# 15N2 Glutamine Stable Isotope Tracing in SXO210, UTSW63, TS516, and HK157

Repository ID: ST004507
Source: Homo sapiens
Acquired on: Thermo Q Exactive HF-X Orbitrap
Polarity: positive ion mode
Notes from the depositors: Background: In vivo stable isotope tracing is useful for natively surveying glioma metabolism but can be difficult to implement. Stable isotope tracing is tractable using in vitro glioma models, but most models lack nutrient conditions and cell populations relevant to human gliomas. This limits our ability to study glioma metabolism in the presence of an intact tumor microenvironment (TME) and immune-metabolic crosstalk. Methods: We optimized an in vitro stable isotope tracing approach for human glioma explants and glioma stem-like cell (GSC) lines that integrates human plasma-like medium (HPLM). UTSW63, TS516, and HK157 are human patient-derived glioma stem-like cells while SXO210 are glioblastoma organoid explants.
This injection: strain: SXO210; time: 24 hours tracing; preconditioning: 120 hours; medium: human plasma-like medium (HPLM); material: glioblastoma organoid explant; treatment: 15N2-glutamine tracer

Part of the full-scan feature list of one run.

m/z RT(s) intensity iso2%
75.548 213 7.9e4 -
362.304 213 7.9e4 -
138.066 213 6.9e4 -
80.948 214 2.1e5 -
289.088 214 1.4e5 -
152.948 214 7.6e4 -
431.084 214 5.8e4 -
374.325 215 4.6e5 -
96.922 215 2.2e5 -
385.243 215 1.8e5 -
75.548 215 1.3e5 -
182.190 215 9.5e4 -
390.335 215 9.0e4 -
512.414 215 7.6e4 -
382.043 215 6.9e4 -
74.071 215 6.3e4 -
288.179 215 6.0e4 -
513.943 215 5.4e4 -
94.929 217 2.1e5 -
246.169 217 1.3e5 -
194.102 217 1.3e5 -
123.117 217 9.4e4 -
518.898 217 6.2e4 -
176.875 217 6.0e4 -
114.893 217 5.7e4 -
372.185 217 4.8e4 -
355.062 218 1.9e5 -
176.091 218 1.1e5 -
385.206 218 9.4e4 -
328.192 218 8.9e4 -
124.076 218 7.4e4 -
405.198 218 6.2e4 -
164.091 219 1.7e5 -
280.151 219 1.2e5 -
302.100 219 8.9e4 -
174.112 219 7.1e4 -
394.351 219 6.8e4 -
454.372 219 6.0e4 -
634.448 219 5.5e4 -
291.252 219 5.2e4 -
570.455 219 4.9e4 -
252.143 219 3.5e4 -
160.901 220 2.3e5 -
298.185 220 1.1e5 -
210.997 220 6.9e4 -
617.465 220 5.1e4 -
393.284 220 4.5e4 -
194.084 220 3.5e4 -
155.154 221 2.2e5 -
430.087 221 7.4e4 -
107.967 221 5.1e4 -
82.065 221 4.9e4 -
308.278 223 4.0e4 -
99.055 225 5.8e5 -
87.044 225 4.1e5 -
341.179 225 1.1e5 -
121.065 225 7.3e4 -
257.149 225 7.1e4 -
205.118 225 4.9e4 -
97.076 226 2.9e5 -
320.294 226 1.7e5 -
375.328 226 9.5e4 -
297.158 226 7.7e4 -
230.957 226 6.8e4 -
194.117 226 6.2e4 -
70.065 226 5.5e4 -
162.076 226 5.4e4 -
338.160 226 5.2e4 -
152.107 226 5.0e4 -
285.130 226 5.0e4 -
193.158 226 4.9e4 -
255.231 226 4.0e4 -
238.106 227 6.4e4 -
300.201 227 6.3e4 -
158.117 227 5.7e4 -
227.499 227 5.6e4 -
614.482 227 4.6e4 -
107.085 227 3.7e4 -
98.071 228 6.1e4 -
652.401 228 6.1e4 -
151.075 228 4.8e4 -
209.153 228 4.6e4 -
211.138 228 4.2e4 -
138.091 228 4.1e4 -
358.206 229 4.8e5 -
101.071 229 4.4e5 -
287.051 229 6.7e4 -
231.170 229 5.5e4 -
266.172 229 4.7e4 -
400.242 229 4.7e4 -
176.875 229 4.5e4 -
167.081 229 3.5e4 -
243.182 230 1.2e5 -
166.086 230 8.1e4 -
194.138 230 7.9e4 -
123.080 230 7.5e4 -
128.070 230 6.1e4 -
410.346 230 4.9e4 -
170.153 230 4.4e4 -
161.128 232 4.1e5 -
210.134 232 3.8e5 -
340.745 232 2.8e5 -
346.221 232 2.4e5 -
240.178 232 1.3e5 -
136.940 232 8.9e4 -
200.968 232 7.8e4 -
233.113 232 7.7e4 -
243.287 232 7.5e4 -
503.375 232 5.7e4 -
202.969 232 5.5e4 -
162.148 232 5.4e4 -
342.262 232 4.9e4 -
217.154 232 4.7e4 -
195.087 232 4.6e4 -
167.100 232 4.6e4 -
389.229 232 4.3e4 -
117.023 232 3.6e4 -
534.871 232 3.6e4 -
239.138 232 3.3e4 -
117.102 233 1.4e5 -
115.086 233 1.3e5 -
244.262 233 1.2e5 -
87.092 233 1.1e5 -
98.060 233 5.2e4 -
388.126 233 4.8e4 -
518.898 233 4.6e4 -
114.892 233 4.1e4 -
229.140 233 3.8e4 -
272.185 233 3.6e4 -
168.113 234 6.6e4 -
98.919 234 5.7e4 -
104.992 235 2.4e5 -
234.206 235 8.4e4 -
118.065 235 7.4e4 -
316.174 235 5.8e4 -
110.060 235 5.1e4 -
227.183 235 4.7e4 -
320.872 235 4.5e4 -
347.225 235 4.4e4 -
136.112 235 4.3e4 -
187.096 235 4.3e4 -
360.201 235 3.5e4 -
128.107 235 3.4e4 -
120.065 235 3.2e4 -
242.283 236 5.5e5 -
231.123 236 6.2e4 -
181.014 236 3.3e4 -
308.278 237 5.4e4 -
154.122 237 5.4e4 -
134.071 237 5.0e4 -
513.943 237 4.7e4 -
114.055 237 3.8e4 -
216.122 239 2.2e5 -
169.085 239 8.9e4 -
313.175 239 7.9e4 -
503.375 239 4.0e4 -
146.117 239 3.8e4 -
546.251 240 1.4e5 -
242.174 240 6.9e4 -
209.078 240 5.5e4 -
96.063 240 4.7e4 -
208.117 240 4.7e4 -
190.050 240 4.5e4 -
151.075 240 4.3e4 -
245.112 241 1.7e5 -
212.100 241 1.4e5 -
212.101 241 9.1e4 -
150.147 241 8.4e4 -
120.966 241 6.6e4 -
498.398 241 5.6e4 -
168.068 241 4.2e4 -
210.112 241 4.1e4 -
416.213 241 3.9e4 -
547.401 241 3.8e4 -
190.107 242 2.3e5 -
150.077 242 7.5e4 -
542.424 242 5.5e4 -
229.104 242 5.4e4 -
222.083 242 4.5e4 -
448.117 242 4.2e4 -
139.111 243 6.2e4 -
338.160 243 5.8e4 -
156.138 243 5.4e4 -
189.087 243 4.6e4 -
506.203 243 4.4e4 -
228.122 243 4.4e4 -
150.102 243 4.3e4 -
230.174 243 3.5e4 -
194.119 244 1.5e5 -
225.198 244 1.4e5 -
150.108 244 1.4e5 -
283.174 244 4.9e4 -
133.105 244 4.8e4 -
496.419 244 4.2e4 -
230.247 246 3.5e5 -
186.123 246 3.3e5 -
187.126 246 1.5e5 -
158.117 246 5.8e4 -
405.198 246 4.8e4 -
180.981 246 3.9e4 -
81.988 246 3.9e4 -
518.221 247 5.4e5 -
202.143 247 1.3e5 -
184.133 247 9.9e4 -
318.190 247 7.4e4 -
193.123 247 6.0e4 -
216.979 247 5.1e4 -
126.066 247 4.2e4 -
288.143 247 3.8e4 -
198.148 247 3.8e4 -
378.231 247 3.3e4 -
145.133 248 1.3e5 -
573.438 248 4.7e4 -
107.966 248 3.2e4 -
206.102 249 2.2e5 -
315.183 249 7.6e4 -
194.081 249 5.5e4 -
191.092 249 4.9e4 -
206.139 249 4.8e4 -
586.449 249 4.3e4 -
249.144 250 9.7e4 -
227.127 250 7.2e4 -
415.231 250 6.8e4 -
245.137 250 4.9e4 -
634.450 250 4.2e4 -
297.153 251 2.5e5 -
530.295 251 8.5e4 -
391.283 251 5.7e4 -
70.065 251 5.2e4 -
335.109 251 5.1e4 -
127.086 251 3.5e4 -
209.153 251 3.3e4 -
314.180 253 6.6e5 -
112.061 253 1.4e5 -
174.112 253 9.6e4 -
129.078 253 7.8e4 -
319.135 253 6.4e4 -
380.172 253 6.3e4 -
455.223 253 6.0e4 -
206.066 253 5.7e4 -
121.065 253 5.6e4 -
614.480 253 4.6e4 -
72.045 253 4.2e4 -
540.445 253 3.2e4 -
297.143 254 1.8e5 -
251.159 254 1.0e5 -
511.322 254 8.5e4 -
192.086 254 8.2e4 -
152.948 254 7.5e4 -
204.086 254 7.2e4 -
176.128 254 5.5e4 -
145.985 254 5.4e4 -
334.273 254 5.2e4 -
129.066 254 4.6e4 -
397.220 254 3.9e4 -
184.108 254 3.5e4 -
415.323 254 3.2e4 -
203.139 255 2.1e5 -
98.060 255 1.3e5 -
246.169 255 1.2e5 -
450.267 255 9.2e4 -
178.035 255 4.6e4 -
204.122 256 3.0e5 -
200.237 256 2.1e5 -
146.081 256 8.1e4 -
196.096 256 6.7e4 -
291.252 256 5.6e4 -
211.169 256 5.3e4 -
143.117 256 4.9e4 -
200.128 256 4.9e4 -
244.154 256 4.7e4 -
252.144 256 4.6e4 -
224.128 256 4.4e4 -
216.941 256 4.3e4 -
187.107 256 4.0e4 -
424.361 256 3.9e4 -
476.305 256 3.6e4 -
615.260 256 3.4e4 -
250.177 257 5.8e4 -
166.107 257 5.4e4 -
503.375 257 4.1e4 -
144.102 257 3.8e4 -
121.101 257 3.3e4 -
314.146 257 3.2e4 -
212.101 258 8.5e4 -
241.203 260 6.2e5 -
205.118 260 1.2e5 -
150.116 260 8.1e4 -
118.089 261 6.9e4 -
190.049 261 4.2e4 -
423.181 261 4.1e4 -
152.070 262 3.0e5 -
271.273 262 8.0e4 -
83.062 262 4.7e4 -
168.068 262 4.1e4 -
114.055 263 4.4e4 -
322.909 263 3.7e4 -
232.153 264 2.2e5 -
132.065 264 1.0e5 -
237.195 264 4.2e4 -
106.065 264 4.1e4 -
141.113 265 1.2e5 -
379.304 265 3.7e4 -
134.114 267 5.2e5 -
504.242 267 7.7e4 -
200.164 267 7.6e4 -
360.201 267 6.7e4 -
248.149 267 5.5e4 -
81.045 268 1.8e5 -
481.398 268 7.0e4 -
156.100 268 5.6e4 -
115.050 268 5.5e4 -
70.065 268 5.4e4 -
179.063 268 5.4e4 -
251.054 268 5.1e4 -
690.497 268 5.1e4 -
175.090 268 4.9e4 -
225.199 269 2.6e5 -
372.100 269 1.2e5 -
505.220 269 6.3e4 -
238.128 269 5.9e4 -
297.159 269 5.9e4 -
347.334 269 4.3e4 -
160.113 270 2.8e5 -
338.883 270 9.9e4 -
123.055 270 9.4e4 -
284.221 270 8.9e4 -
133.710 270 8.1e4 -
86.081 270 7.9e4 -
134.527 270 7.7e4 -
186.112 270 6.1e4 -
115.094 270 5.9e4 -
159.117 270 5.6e4 -
216.159 270 4.9e4 -
82.945 270 4.2e4 -
178.124 271 1.1e5 -
344.226 271 6.0e4 -
518.898 271 5.2e4 -
221.083 272 3.0e5 -
275.213 272 2.6e5 -
74.060 272 2.4e5 -
225.201 272 1.9e5 -
166.086 272 1.6e5 -
96.044 272 1.4e5 -
262.110 272 1.1e5 -
213.159 272 9.6e4 -
378.122 272 9.4e4 -
178.986 272 6.9e4 -
346.258 272 6.6e4 -
388.126 272 6.4e4 -
256.175 272 5.7e4 -
224.908 272 5.6e4 -
216.195 272 5.3e4 -
296.169 272 5.3e4 -
77.849 272 5.0e4 -
498.398 272 4.4e4 -
135.114 273 1.7e5 -
339.176 273 1.3e5 -
268.103 273 9.9e4 -
271.177 273 9.6e4 -
431.085 273 8.8e4 -
138.055 273 8.4e4 -
101.060 273 5.4e4 -
134.122 275 3.9e5 -
182.117 275 2.7e5 -
231.023 275 8.6e4 -
167.081 275 5.4e4 -
231.123 275 5.2e4 -
212.038 275 4.9e4 -
186.221 275 4.8e4 -
77.860 275 4.6e4 -
161.165 275 3.9e4 -
166.097 276 2.5e5 -
104.107 276 2.0e5 -
233.914 276 1.0e5 -
470.367 276 8.0e4 -
128.070 276 7.7e4 -
318.190 276 7.6e4 -
242.174 276 6.1e4 -
236.072 276 5.7e4 -
424.361 276 4.9e4 -
308.278 276 4.8e4 -
276.983 277 5.6e5 -
275.109 277 2.7e5 -
155.081 277 1.4e5 -
194.119 277 7.9e4 -
660.487 277 7.4e4 -
113.090 277 5.5e4 -
126.055 277 5.0e4 -
157.133 277 4.8e4 -
227.127 277 4.8e4 -
129.065 278 8.7e4 -
222.083 278 7.7e4 -
226.143 278 7.5e4 -
144.101 278 5.5e4 -
174.123 278 5.0e4 -
260.185 278 5.0e4 -
150.147 278 4.4e4 -
253.127 279 6.8e5 -
164.128 279 3.3e5 -
